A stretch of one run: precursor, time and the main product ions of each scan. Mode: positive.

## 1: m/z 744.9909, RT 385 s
[89.0573, 18]
[117.0901, 23]
[127.1494, 20]
[131.0684, 35]
[133.0865, 54]
[135.0837, 18]
[139.1480, 19]
[147.0822, 22]
[165.0963, 22]
[167.0724, 21]
[177.1116, 64]
[188.1002, 24]
[190.1259, 22]
[209.1302, 26]
[227.2051, 18]
[245.1973, 25]
[248.2104, 21]
[265.1682, 22]
[273.2308, 27]
[282.1484, 19]
[293.2379, 18]
[339.1842, 18]
[349.0337, 23]
[379.2927, 18]
[413.2587, 22]
[425.3442, 19]
[447.2757, 18]
[479.7990, 18]
[573.3508, 18]
[655.3657, 18]
[659.4077, 18]
[671.3401, 18]
[735.9624, 21]
[738.9653, 18]
[742.4980, 19]
[744.9885, 100]

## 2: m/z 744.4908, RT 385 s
[117.0887, 13]
[121.0684, 16]
[131.0774, 17]
[133.0855, 50]
[133.1063, 18]
[134.0971, 22]
[163.0778, 20]
[177.1113, 38]
[191.1057, 13]
[209.1158, 12]
[209.1388, 17]
[213.1511, 15]
[221.1423, 16]
[239.2384, 14]
[247.2067, 22]
[249.2073, 13]
[253.1329, 13]
[291.2338, 23]
[309.2216, 14]
[317.2591, 15]
[352.7463, 14]
[373.0196, 17]
[449.1992, 13]
[451.2490, 14]
[470.3696, 13]
[488.2398, 14]
[590.4025, 15]
[611.1542, 16]
[663.4926, 14]
[688.3409, 13]
[698.6699, 13]
[735.9767, 28]
[736.4822, 27]
[736.9829, 32]
[737.4579, 13]
[744.4890, 100]

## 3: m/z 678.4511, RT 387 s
[105.0662, 16]
[117.8852, 26]
[119.0493, 16]
[119.0851, 17]
[121.0647, 20]
[127.1449, 17]
[133.0884, 51]
[144.0755, 18]
[167.1084, 17]
[191.1085, 16]
[204.1778, 16]
[215.0972, 19]
[222.1362, 15]
[247.2015, 42]
[265.8516, 16]
[274.1681, 19]
[292.1903, 18]
[309.2251, 17]
[330.7289, 18]
[355.2261, 18]
[379.2307, 18]
[379.2771, 17]
[388.3318, 15]
[415.2695, 17]
[438.2820, 26]
[490.4386, 17]
[574.8130, 16]
[610.2012, 15]
[648.9385, 19]
[658.4686, 17]
[661.4203, 19]
[669.9388, 31]
[670.4399, 29]
[672.7624, 16]
[673.3607, 24]
[678.4528, 100]

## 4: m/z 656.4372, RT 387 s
[89.0591, 36]
[102.0680, 33]
[107.0829, 35]
[108.0912, 40]
[109.1042, 36]
[115.0810, 49]
[132.0854, 30]
[133.1017, 32]
[149.1348, 33]
[166.0897, 37]
[176.1156, 33]
[177.1131, 50]
[191.1414, 31]
[199.1304, 36]
[210.0857, 36]
[227.1332, 30]
[239.1401, 35]
[271.1972, 34]
[309.1901, 30]
[311.7156, 44]
[317.2468, 31]
[317.7037, 47]
[318.2036, 37]
[370.8765, 38]
[371.1598, 38]
[421.2909, 31]
[459.2784, 32]
[500.4253, 38]
[561.3967, 68]
[585.8515, 32]
[639.4227, 50]
[647.9269, 97]
[648.4294, 36]
[648.9270, 36]
[650.4001, 42]
[656.4416, 100]

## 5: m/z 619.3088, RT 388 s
[121.0706, 11]
[133.0811, 11]
[178.1077, 13]
[191.1772, 13]
[192.0798, 13]
[195.0586, 10]
[213.0960, 11]
[281.1875, 11]
[291.2430, 11]
[309.1307, 10]
[338.1634, 11]
[342.2518, 10]
[343.3118, 11]
[395.1861, 14]
[396.2776, 11]
[405.3317, 11]
[407.2952, 10]
[434.3662, 10]
[435.3073, 13]
[444.3710, 11]
[496.2405, 10]
[499.3665, 19]
[500.3735, 10]
[505.3022, 13]
[539.4102, 13]
[554.1268, 12]
[560.3493, 11]
[564.8524, 13]
[566.3322, 11]
[567.4127, 10]
[578.3120, 10]
[585.4089, 12]
[617.2833, 16]
[617.3522, 12]
[617.3888, 11]
[619.3087, 100]

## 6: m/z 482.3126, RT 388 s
[81.0352, 5]
[127.1181, 4]
[131.1162, 4]
[133.0881, 4]
[153.0690, 3]
[177.0164, 3]
[185.0103, 3]
[205.1904, 3]
[218.1313, 5]
[230.0759, 3]
[233.1193, 3]
[235.1360, 3]
[244.0896, 6]
[245.0728, 4]
[283.2634, 73]
[284.2675, 21]
[284.3466, 3]
[285.0040, 3]
[285.2661, 5]
[287.3041, 3]
[290.7887, 6]
[291.1244, 3]
[299.0640, 3]
[315.1860, 3]
[361.8512, 3]
[367.2443, 3]
[401.9729, 3]
[402.3516, 5]
[403.3531, 3]
[406.0125, 3]
[442.9014, 3]
[449.1149, 3]
[449.2118, 3]
[468.2982, 3]
[472.2738, 3]
[482.3147, 100]

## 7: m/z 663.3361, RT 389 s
[103.0505, 41]
[109.1001, 43]
[123.0782, 40]
[171.1440, 39]
[177.1116, 40]
[195.1225, 38]
[207.1685, 38]
[213.1657, 39]
[221.1305, 38]
[224.1369, 34]
[234.1372, 30]
[237.1553, 37]
[241.2043, 33]
[265.1658, 35]
[332.1694, 32]
[333.6856, 32]
[353.2170, 31]
[396.2698, 30]
[401.2677, 32]
[435.1374, 31]
[435.1954, 33]
[437.3403, 32]
[440.1862, 35]
[493.2648, 35]
[523.2899, 32]
[531.3181, 35]
[543.3785, 50]
[544.3813, 55]
[627.4302, 32]
[630.3067, 33]
[643.4440, 41]
[645.4492, 31]
[651.8996, 31]
[658.9025, 34]
[661.4397, 57]
[663.3349, 100]

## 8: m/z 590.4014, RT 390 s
[89.0611, 100]
[123.0473, 45]
[159.1066, 43]
[165.0896, 46]
[177.1117, 49]
[181.0863, 56]
[217.1460, 59]
[219.1279, 62]
[228.1501, 66]
[248.2074, 39]
[267.1824, 42]
[273.6978, 51]
[283.2248, 40]
[289.2484, 68]
[291.1991, 39]
[295.6856, 44]
[314.2691, 49]
[321.2715, 53]
[330.7327, 39]
[333.2102, 56]
[340.7092, 56]
[354.8930, 39]
[395.1832, 51]
[399.2316, 45]
[401.2519, 39]
[519.8215, 48]
[561.7671, 53]
[562.9551, 39]
[568.2786, 41]
[569.8057, 46]
[581.8913, 68]
[582.3854, 78]
[582.8725, 51]
[583.9144, 70]
[584.3805, 40]
[588.3615, 52]

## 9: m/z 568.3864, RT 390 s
[87.0465, 33]
[91.0570, 37]
[100.0835, 41]
[127.1517, 35]
[131.0712, 54]
[133.0900, 56]
[165.0921, 33]
[166.1308, 35]
[177.1091, 45]
[203.1793, 34]
[214.8788, 33]
[215.0420, 34]
[221.1394, 36]
[227.2000, 100]
[228.2062, 40]
[241.1149, 32]
[249.1855, 36]
[282.2888, 32]
[291.2305, 63]
[313.1881, 39]
[314.1317, 36]
[330.7327, 35]
[331.2354, 34]
[347.1156, 42]
[353.1724, 35]
[356.2162, 34]
[363.1836, 34]
[395.2535, 33]
[438.1242, 34]
[452.8090, 56]
[472.7839, 37]
[491.3771, 32]
[496.7961, 33]
[533.3975, 45]
[559.8731, 73]
[568.3870, 57]

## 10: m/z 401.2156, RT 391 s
[136.9199, 8]
[153.1257, 21]
[169.0150, 22]
[187.0203, 34]
[216.0343, 19]
[220.1266, 19]
[231.0691, 15]
[243.0883, 20]
[257.1371, 14]
[257.2360, 14]
[271.0727, 14]
[271.1483, 20]
[272.0868, 13]
[283.2610, 100]
[284.2650, 20]
[285.2424, 14]
[289.2687, 18]
[296.2983, 29]
[348.1654, 4]
[354.9080, 12]
[356.9219, 13]
[357.2299, 12]
[377.1317, 22]
[379.1845, 14]
[384.3349, 19]
[387.7369, 11]
[399.2713, 5]
[399.3031, 21]

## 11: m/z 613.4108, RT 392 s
[121.1079, 33]
[140.0336, 35]
[153.1331, 36]
[161.0937, 31]
[181.1211, 32]
[189.0585, 35]
[193.1118, 35]
[216.1658, 29]
[221.1420, 38]
[223.1186, 40]
[237.1401, 38]
[248.1949, 40]
[255.1672, 30]
[271.1615, 31]
[290.1790, 37]
[291.2094, 34]
[291.2345, 31]
[299.2361, 35]
[317.2081, 32]
[325.2137, 62]
[337.1132, 41]
[338.1162, 32]
[374.7728, 46]
[381.2623, 34]
[407.2971, 47]
[408.7050, 43]
[484.1331, 31]
[485.3235, 32]
[521.3229, 30]
[555.6117, 32]
[569.2933, 34]
[584.7555, 33]
[595.4063, 100]
[604.8853, 36]
[605.3890, 49]
[610.4130, 34]

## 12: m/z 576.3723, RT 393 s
[99.0441, 31]
[112.1212, 32]
[127.1136, 25]
[149.1349, 26]
[153.1257, 35]
[155.1396, 25]
[189.1049, 38]
[201.1611, 30]
[202.1661, 29]
[207.0455, 30]
[227.1279, 100]
[278.1557, 35]
[285.1181, 27]
[289.2281, 35]
[315.2213, 34]
[320.1535, 28]
[342.1968, 28]
[371.2469, 56]
[379.1960, 30]
[397.2195, 26]
[415.2439, 95]
[439.3406, 31]
[463.7715, 25]
[483.3458, 30]
[483.4027, 26]
[501.3510, 46]
[517.3632, 26]
[523.1035, 30]
[525.2609, 28]
[526.8202, 25]
[533.3745, 26]
[536.8879, 45]
[541.3378, 28]
[561.3760, 27]
[566.8834, 30]
[574.3455, 26]

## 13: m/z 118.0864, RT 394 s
[100.0736, 24]
[118.0867, 100]

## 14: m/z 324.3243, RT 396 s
[128.1108, 14]
[135.0054, 47]
[151.1495, 15]
[209.1909, 33]
[241.1243, 47]
[241.1953, 10]
[264.2758, 92]
[265.2721, 39]
[267.1013, 18]
[273.2344, 28]
[282.1053, 21]
[303.2905, 35]
[306.2821, 37]
[307.2198, 37]
[322.2380, 24]
[324.3257, 100]

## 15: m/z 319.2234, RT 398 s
[89.0592, 27]
[113.1359, 22]
[133.0903, 26]
[151.0101, 23]
[153.1601, 24]
[194.9865, 21]
[211.2111, 25]
[261.1758, 20]
[266.1500, 19]
[273.1783, 27]
[279.1612, 3]
[283.2582, 21]
[285.2397, 28]
[303.2383, 17]
[306.1114, 16]
[319.2275, 100]

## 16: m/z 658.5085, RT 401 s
[89.0582, 30]
[117.0944, 24]
[123.1201, 47]
[132.0717, 37]
[133.0829, 29]
[146.0917, 38]
[177.1133, 87]
[199.1137, 24]
[203.1452, 28]
[255.1676, 26]
[261.1661, 33]
[265.1747, 34]
[267.1823, 25]
[287.1728, 28]
[293.1733, 26]
[295.1714, 35]
[333.2319, 25]
[335.2235, 25]
[339.1660, 27]
[364.8904, 25]
[377.2745, 31]
[385.1732, 27]
[397.2202, 41]
[426.1401, 28]
[453.3424, 36]
[454.3349, 49]
[456.2758, 31]
[465.3311, 30]
[471.3511, 60]
[472.3473, 27]
[479.3202, 29]
[502.3040, 25]
[625.3704, 29]
[637.5092, 35]
[656.5217, 35]
[658.5024, 100]

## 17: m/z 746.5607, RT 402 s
[113.0620, 16]
[133.0891, 48]
[147.1147, 18]
[173.1289, 15]
[177.1201, 24]
[197.0657, 11]
[204.0700, 14]
[227.1244, 15]
[243.1069, 12]
[251.2011, 15]
[281.1344, 14]
[309.1904, 14]
[331.1884, 19]
[333.2502, 12]
[341.2047, 12]
[347.2313, 13]
[366.2589, 15]
[367.2182, 13]
[383.1877, 16]
[385.1823, 17]
[387.1735, 15]
[414.7191, 12]
[419.2372, 14]
[427.2285, 16]
[436.2040, 13]
[446.0114, 12]
[566.7680, 13]
[607.4108, 16]
[657.1843, 17]
[692.4367, 16]
[703.4130, 13]
[707.4257, 15]
[711.4378, 12]
[730.5324, 12]
[744.5096, 13]
[746.5615, 100]

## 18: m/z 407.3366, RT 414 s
[85.0989, 31]
[89.0611, 92]
[120.9876, 35]
[159.0765, 36]
[163.0957, 52]
[170.2014, 29]
[211.1621, 46]
[213.2210, 47]
[221.1346, 28]
[239.1464, 88]
[240.1497, 33]
[241.2045, 34]
[251.1634, 26]
[257.2743, 42]
[280.2685, 29]
[307.6752, 29]
[325.2691, 68]
[326.2767, 100]
[327.9801, 25]
[331.2898, 23]
[356.1750, 25]
[356.2576, 14]
[362.2259, 40]
[363.6537, 27]
[376.7034, 40]
[391.3039, 30]
[395.7834, 18]
[398.2631, 32]
[398.7869, 51]
[405.2200, 28]
[405.4762, 32]
[405.8365, 19]
[407.3414, 75]

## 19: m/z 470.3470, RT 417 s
[85.0971, 41]
[89.0638, 100]
[95.0843, 44]
[102.0722, 60]
[123.1203, 43]
[131.0686, 50]
[133.1019, 50]
[147.1172, 41]
[175.0986, 45]
[175.1437, 44]
[175.9919, 42]
[178.1293, 51]
[189.1735, 52]
[207.1729, 50]
[208.1657, 72]
[210.1149, 49]
[216.1806, 45]
[219.1870, 55]
[237.1495, 50]
[243.1598, 55]
[259.2040, 50]
[291.0129, 43]
[309.6978, 45]
[315.2958, 57]
[349.2571, 65]
[353.2101, 43]
[362.2225, 56]
[371.2312, 89]
[373.2084, 56]
[391.3037, 49]
[399.3035, 46]
[429.1911, 50]
[435.4407, 41]
[441.3304, 42]
[461.8353, 47]
[462.3530, 44]

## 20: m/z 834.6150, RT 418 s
[87.0465, 14]
[117.0902, 11]
[121.1035, 12]
[125.1304, 15]
[131.0707, 20]
[133.0868, 24]
[160.0936, 10]
[175.0910, 10]
[177.1111, 17]
[189.1241, 10]
[199.1138, 10]
[221.1291, 10]
[227.2413, 12]
[240.1127, 13]
[287.1021, 12]
[300.9614, 9]
[334.3034, 9]
[343.2163, 9]
[351.2510, 11]
[365.1374, 9]
[427.1997, 19]
[440.9751, 9]
[445.2330, 24]
[447.2298, 9]
[453.2914, 9]
[494.8116, 9]
[581.0502, 9]
[591.3792, 18]
[669.9146, 10]
[703.3918, 9]
[741.4102, 9]
[782.5075, 11]
[807.9862, 11]
[818.6146, 10]
[832.4442, 11]
[834.6128, 100]

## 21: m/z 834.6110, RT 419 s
[89.0598, 39]
[113.1337, 34]
[127.1516, 23]
[133.0863, 62]
[148.1145, 25]
[177.1106, 40]
[194.1073, 28]
[201.1101, 30]
[221.1126, 24]
[239.0201, 26]
[273.1551, 24]
[307.1973, 25]
[326.2251, 27]
[329.2626, 27]
[346.0502, 26]
[355.2222, 25]
[433.3309, 29]
[445.2345, 40]
[455.2060, 25]
[456.8021, 27]
[474.7392, 35]
[529.3284, 25]
[535.3546, 22]
[577.2318, 24]
[602.3302, 22]
[613.4070, 35]
[643.3243, 23]
[708.4087, 42]
[723.1088, 24]
[757.9724, 25]
[770.2762, 33]
[807.9796, 24]
[830.4885, 23]
[831.5161, 24]
[831.8182, 28]
[834.6089, 100]

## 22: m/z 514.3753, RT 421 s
[89.0573, 50]
[90.0656, 62]
[102.0680, 94]
[127.0732, 38]
[132.8450, 73]
[173.1314, 44]
[175.1513, 42]
[183.2057, 40]
[217.1927, 40]
[218.1988, 39]
[221.1570, 43]
[224.9096, 47]
[228.2341, 37]
[255.1453, 50]
[265.1325, 43]
[271.2627, 46]
[283.1476, 43]
[311.2840, 36]
[311.3226, 43]
[319.3003, 40]
[340.2027, 43]
[353.2207, 42]
[364.7725, 48]
[371.2632, 50]
[398.1913, 49]
[406.2515, 55]
[412.1722, 36]
[414.7577, 40]
[417.2367, 64]
[435.3653, 46]
[452.2674, 50]
[455.1932, 37]
[505.8681, 100]
[507.2032, 37]
[507.3600, 46]
[508.3356, 44]

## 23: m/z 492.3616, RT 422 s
[85.9888, 51]
[89.0592, 53]
[90.0770, 77]
[111.0775, 42]
[113.1296, 41]
[125.0978, 50]
[127.1114, 38]
[129.0914, 42]
[132.9918, 61]
[133.0674, 42]
[133.0858, 40]
[133.1041, 57]
[135.0862, 43]
[177.1132, 43]
[183.1467, 43]
[220.9415, 58]
[221.1395, 77]
[247.2031, 37]
[254.1367, 59]
[265.1587, 45]
[267.1435, 46]
[295.6867, 100]
[299.2361, 42]
[375.3003, 54]
[384.2414, 44]
[387.2439, 53]
[392.7637, 52]
[413.3244, 41]
[423.3543, 41]
[473.1861, 45]
[483.8575, 99]
[484.3577, 48]
[485.3539, 39]
[486.3401, 76]
[489.2555, 41]
[489.3603, 58]

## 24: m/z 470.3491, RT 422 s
[87.0465, 45]
[102.0681, 69]
[124.0838, 63]
[133.0871, 83]
[135.0769, 48]
[135.1139, 44]
[142.0900, 41]
[159.1166, 57]
[166.0898, 45]
[177.1124, 100]
[188.1105, 42]
[199.1222, 47]
[215.2141, 60]
[243.1503, 45]
[249.1667, 51]
[266.1793, 60]
[272.2658, 56]
[273.2803, 53]
[298.1607, 43]
[321.2502, 47]
[332.1841, 48]
[333.1936, 47]
[351.2846, 60]
[354.2305, 65]
[362.2270, 75]
[363.2254, 47]
[369.3012, 44]
[376.8076, 43]
[377.2167, 44]
[397.2481, 46]
[411.8377, 42]
[439.8077, 51]
[451.7395, 50]
[462.3312, 100]
[462.8297, 47]
[464.3086, 74]

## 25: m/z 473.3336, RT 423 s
[91.0741, 31]
[133.0842, 21]
[138.0762, 19]
[152.1016, 23]
[177.1097, 32]
[178.1158, 16]
[183.2140, 16]
[189.1187, 17]
[222.0184, 15]
[227.2413, 15]
[236.1737, 18]
[257.2169, 21]
[272.2691, 18]
[276.1533, 18]
[289.0727, 15]
[323.7313, 16]
[325.6908, 21]
[331.1982, 20]
[331.8110, 16]
[332.2602, 15]
[341.2048, 20]
[342.2374, 21]
[362.2145, 21]
[372.2399, 15]
[373.2005, 22]
[393.3864, 15]
[412.6813, 19]
[415.0998, 15]
[453.3157, 19]
[462.3409, 16]
[462.8335, 18]
[463.3351, 19]
[464.3178, 31]
[464.4269, 21]
[465.3142, 16]
[471.2357, 100]

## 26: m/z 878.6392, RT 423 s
[117.0923, 11]
[131.0684, 12]
[133.0821, 22]
[134.0898, 25]
[157.1093, 12]
[175.0961, 11]
[177.1120, 12]
[187.1472, 11]
[221.1453, 13]
[226.9595, 10]
[227.2292, 10]
[229.0247, 19]
[233.0738, 10]
[253.1804, 10]
[258.9733, 14]
[269.1844, 11]
[283.1745, 10]
[295.1816, 10]
[296.1216, 9]
[311.2902, 12]
[347.3015, 12]
[369.2968, 19]
[370.2966, 11]
[383.9373, 14]
[387.1772, 10]
[405.9444, 11]
[413.3245, 9]
[427.2119, 9]
[471.2321, 11]
[472.2306, 13]
[532.9888, 10]
[534.2241, 14]
[828.9316, 12]
[831.5551, 10]
[861.6030, 16]
[878.6398, 100]

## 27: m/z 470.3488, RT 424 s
[90.0487, 46]
[107.0850, 54]
[111.0585, 49]
[111.1172, 62]
[133.0880, 87]
[140.0735, 61]
[141.1673, 85]
[142.9348, 67]
[151.1053, 62]
[161.0936, 60]
[166.0923, 49]
[175.1435, 54]
[177.1154, 79]
[181.0862, 62]
[195.1169, 66]
[220.1236, 48]
[221.0684, 47]
[255.0152, 51]
[263.2520, 47]
[276.1501, 69]
[291.1990, 66]
[311.2350, 75]
[317.6968, 51]
[325.2351, 60]
[345.2521, 68]
[362.2275, 75]
[362.7252, 48]
[370.2987, 49]
[370.7196, 66]
[371.2251, 63]
[371.3042, 54]
[391.3375, 61]
[392.3420, 100]
[452.2887, 59]
[463.3348, 64]
[464.3153, 52]

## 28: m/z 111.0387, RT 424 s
[83.0664, 57]
[87.0056, 21]
[88.0247, 100]
[91.0285, 71]
[96.0208, 10]
[99.0144, 80]

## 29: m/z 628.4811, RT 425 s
[111.1129, 29]
[151.1125, 47]
[159.1131, 40]
[213.1619, 31]
[216.1743, 38]
[217.1136, 28]
[225.8765, 31]
[229.1569, 38]
[231.1051, 31]
[238.1297, 30]
[255.1770, 35]
[283.1844, 30]
[297.2597, 35]
[311.2594, 40]
[315.9556, 28]
[323.1946, 33]
[335.1942, 44]
[341.2374, 44]
[341.3109, 32]
[386.2309, 27]
[395.3559, 37]
[395.3836, 30]
[413.3769, 100]
[414.3822, 67]
[421.3275, 35]
[431.3886, 61]
[439.3688, 29]
[454.3267, 29]
[490.8788, 42]
[529.2728, 36]
[545.4083, 56]
[575.3468, 30]
[589.0941, 32]
[606.2593, 34]
[611.4589, 33]
[628.4854, 51]

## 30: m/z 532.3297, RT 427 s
[87.9035, 40]
[102.0911, 42]
[107.0911, 60]
[115.0746, 58]
[133.0878, 49]
[181.0514, 43]
[191.0590, 39]
[203.1451, 33]
[205.1219, 40]
[207.1742, 48]
[209.0123, 53]
[213.1105, 51]
[215.1847, 35]
[230.0999, 43]
[235.1329, 46]
[245.1412, 48]
[246.9091, 38]
[267.0717, 45]
[272.7939, 56]
[311.2834, 55]
[311.3058, 44]
[374.3069, 36]
[435.3680, 65]
[436.3718, 38]
[450.2530, 33]
[452.3927, 65]
[453.3947, 60]
[453.4900, 47]
[469.3275, 33]
[477.0812, 41]
[487.0545, 40]
[495.3411, 41]
[498.3507, 33]
[519.6715, 49]
[530.2705, 44]
[532.3347, 100]

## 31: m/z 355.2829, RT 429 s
[85.1043, 15]
[121.0991, 23]
[153.1256, 10]
[154.1037, 16]
[163.1057, 20]
[177.1275, 13]
[196.1485, 11]
[223.1689, 12]
[239.2354, 20]
[245.2239, 12]
[253.2879, 18]
[263.2391, 14]
[271.0761, 15]
[288.9203, 15]
[291.2668, 22]
[295.2942, 7]
[299.2564, 14]
[302.2178, 15]
[304.1042, 12]
[310.2222, 16]
[313.2830, 6]
[321.2784, 13]
[331.3080, 19]
[332.2998, 17]
[337.2356, 14]
[339.2464, 12]
[340.3641, 10]
[350.3236, 17]
[352.2574, 9]
[353.1684, 12]
[355.2799, 100]

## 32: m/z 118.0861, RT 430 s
[90.9924, 33]
[118.0878, 100]

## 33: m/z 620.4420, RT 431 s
[105.0336, 11]
[117.0922, 17]
[127.1718, 16]
[143.1059, 9]
[176.8206, 9]
[177.1089, 13]
[207.0597, 10]
[221.1156, 10]
[227.0972, 12]
[229.1419, 13]
[233.1495, 8]
[279.0016, 10]
[283.2078, 10]
[293.1765, 8]
[317.2078, 9]
[349.2751, 11]
[350.1524, 11]
[365.1408, 8]
[373.2154, 7]
[382.0502, 7]
[397.2001, 9]
[435.3196, 16]
[447.2755, 11]
[487.7040, 7]
[493.3926, 8]
[496.3024, 11]
[502.1656, 10]
[523.4214, 9]
[541.4897, 8]
[543.4714, 8]
[547.0505, 10]
[553.3455, 9]
[558.0411, 10]
[561.3049, 12]
[617.4116, 11]
[620.4451, 100]

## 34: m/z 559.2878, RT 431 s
[89.0629, 14]
[116.1176, 12]
[149.0256, 14]
[151.1126, 10]
[166.8720, 11]
[173.1601, 15]
[177.1089, 12]
[180.1137, 13]
[186.0988, 10]
[191.1881, 12]
[200.0994, 14]
[206.1624, 10]
[239.0847, 11]
[240.9819, 10]
[248.2009, 11]
[249.1476, 10]
[250.7505, 10]
[259.1331, 15]
[303.1169, 12]
[310.1696, 15]
[317.2290, 12]
[318.2070, 13]
[368.1670, 12]
[386.2778, 9]
[397.2159, 17]
[405.1915, 13]
[431.1158, 13]
[443.1564, 10]
[451.3123, 9]
[455.3290, 10]
[456.2882, 10]
[480.4217, 11]
[510.3914, 10]
[521.3768, 12]
[557.4495, 9]
[559.2856, 100]

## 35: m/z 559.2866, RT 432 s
[89.0610, 12]
[133.0891, 13]
[191.1442, 15]
[195.1030, 8]
[205.1960, 13]
[219.1395, 12]
[227.1272, 9]
[231.0477, 9]
[240.0878, 14]
[245.1287, 8]
[257.1561, 11]
[264.1623, 11]
[265.1131, 10]
[271.2300, 8]
[289.1366, 8]
[315.2847, 12]
[346.2167, 11]
[347.1828, 8]
[370.2718, 10]
[372.2291, 11]
[383.2947, 15]
[421.7071, 11]
[439.3260, 9]
[449.2865, 8]
[451.1772, 9]
[472.7619, 9]
[479.4008, 11]
[485.3099, 13]
[495.9438, 9]
[500.9947, 12]
[541.5018, 12]
[543.3696, 8]
[543.5086, 11]
[557.1961, 9]
[557.4281, 9]
[559.2907, 100]

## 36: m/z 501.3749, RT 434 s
[133.0810, 8]
[149.1348, 28]
[153.0911, 12]
[172.9901, 40]
[192.0880, 32]
[205.1732, 11]
[211.1300, 34]
[273.1814, 31]
[277.1187, 16]
[307.2879, 40]
[319.2966, 22]
[326.2215, 28]
[333.1083, 31]
[367.2178, 28]
[394.0210, 30]
[422.3686, 35]
[427.3472, 23]
[435.2117, 38]
[436.2076, 17]
[481.3546, 21]
[483.2624, 40]
[487.1202, 36]
[490.8480, 34]
[497.9956, 28]
[499.3720, 39]
[499.5406, 26]
[501.3767, 100]

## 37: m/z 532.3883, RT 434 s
[141.1247, 14]
[155.0949, 19]
[158.0125, 11]
[161.1263, 16]
[168.0373, 13]
[180.1137, 14]
[219.2101, 14]
[233.1171, 22]
[256.9775, 13]
[267.1698, 20]
[273.1880, 11]
[291.7452, 12]
[302.1417, 17]
[303.1758, 13]
[311.3015, 13]
[337.2391, 14]
[354.0505, 15]
[366.2394, 18]
[386.2934, 11]
[395.7394, 13]
[409.3598, 13]
[415.2411, 12]
[420.1531, 16]
[421.0500, 13]
[423.2925, 12]
[435.3696, 18]
[452.4161, 16]
[453.0877, 14]
[453.3840, 14]
[457.2696, 16]
[469.3791, 17]
[470.0038, 13]
[480.2343, 14]
[498.3506, 12]
[517.3854, 14]
[532.3901, 100]

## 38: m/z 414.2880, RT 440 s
[80.9459, 28]
[94.1097, 27]
[107.0722, 100]
[108.0727, 22]
[136.0723, 7]
[137.1294, 27]
[141.0540, 15]
[167.1034, 27]
[187.0271, 27]
[187.8169, 13]
[196.8844, 33]
[202.1125, 32]
[212.9250, 16]
[215.1820, 19]
[218.9367, 19]
[220.9415, 23]
[221.1898, 21]
[230.1394, 15]
[257.0990, 27]
[259.2583, 22]
[261.1502, 28]
[311.3002, 26]
[312.2989, 22]
[313.2094, 24]
[317.3043, 99]
[317.3529, 39]
[320.9973, 11]
[333.2975, 17]
[334.3392, 28]
[365.8140, 21]
[374.2689, 30]
[385.2671, 26]
[395.3565, 21]
[398.2671, 24]
[399.2556, 24]
[412.3756, 26]

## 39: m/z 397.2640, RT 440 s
[85.1063, 7]
[107.0740, 100]
[111.1173, 32]
[123.1092, 31]
[163.0018, 29]
[187.0212, 23]
[217.1930, 30]
[252.0652, 18]
[286.8934, 29]
[287.2067, 35]
[296.2922, 28]
[297.2964, 25]
[313.8888, 33]
[317.3003, 51]
[331.8473, 20]
[369.2363, 19]
[370.8922, 16]
[389.8145, 12]
[395.3170, 40]
[395.4435, 4]
[395.7281, 27]
[397.2640, 17]

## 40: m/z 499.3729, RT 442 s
[85.1026, 46]
[89.0613, 44]
[133.0423, 43]
[133.0876, 93]
[141.0896, 34]
[144.0757, 37]
[159.0791, 37]
[177.1077, 52]
[197.2243, 45]
[204.1753, 45]
[222.1400, 34]
[235.1333, 34]
[240.1653, 46]
[242.2555, 50]
[243.1553, 38]
[260.8581, 45]
[289.8847, 43]
[292.3064, 39]
[293.2213, 48]
[315.1829, 39]
[317.7184, 36]
[318.3459, 34]
[351.2700, 36]
[369.3053, 34]
[393.7481, 53]
[395.8312, 40]
[441.2282, 72]
[442.2780, 41]
[443.2619, 39]
[479.1294, 46]
[479.3252, 36]
[490.8635, 61]
[491.3598, 39]
[497.3668, 38]
[497.4200, 37]
[499.3728, 100]

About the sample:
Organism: Homo sapiens
Acquired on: maXis
This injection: treatment: common beauty products applied; method: C18 positive ESI, maXis Q-TOF; material: skin swab, Foot; clinical group: healthy; time: week 6.5
Title: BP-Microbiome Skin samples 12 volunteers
